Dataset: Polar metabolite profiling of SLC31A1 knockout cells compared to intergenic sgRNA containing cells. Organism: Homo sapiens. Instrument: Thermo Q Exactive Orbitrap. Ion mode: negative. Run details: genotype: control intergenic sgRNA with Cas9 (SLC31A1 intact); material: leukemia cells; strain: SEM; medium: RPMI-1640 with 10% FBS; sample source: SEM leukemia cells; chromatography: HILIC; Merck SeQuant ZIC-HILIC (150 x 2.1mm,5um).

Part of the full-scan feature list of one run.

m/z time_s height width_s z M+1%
315.985 487 2.1e5 7 - -
125.024 487 1.9e5 17 - -
335.078 487 1.7e5 10 - -
351.074 487 1.5e5 7 - -
230.980 487 1.4e5 31 - -
561.988 487 1.3e5 14 - -
363.074 487 1.3e5 20 - -
84.009 487 1.0e5 72 - -
333.063 487 1.0e5 12 - -
276.016 487 9.7e4 27 - -
287.052 488 7.7e5 10 1 13
249.042 488 5.6e5 10 - -
494.890 488 5.1e5 30 - -
116.928 488 3.8e5 16 - -
518.940 488 1.9e5 8 - -
304.048 488 1.8e5 10 - -
248.046 488 1.2e5 9 - -
334.991 488 1.1e5 9 - -
329.902 488 1.1e5 7 - -
222.062 488 9.1e4 10 - -
437.093 488 8.6e4 8 - -
201.040 489 1.4e6 12 1 12
106.996 489 1.3e6 7 - -
336.074 489 4.2e5 7 - -
407.083 489 1.9e5 12 - -
313.023 489 1.0e5 5 - -
168.012 489 9.4e4 33 - -
328.013 490 1.1e6 10 1 14
277.037 490 1.1e6 12 - -
344.976 490 5.9e5 10 - -
305.024 490 5.3e5 9 - -
440.964 490 2.7e5 8 - -
376.050 490 2.6e5 9 - -
422.953 490 1.4e5 12 - -
153.992 490 1.4e5 5 - -
343.980 490 1.4e5 6 - -
134.018 490 1.3e5 15 - -
307.067 490 1.2e5 14 - -
333.046 490 1.1e5 8 - -
336.990 490 1.1e5 7 - -
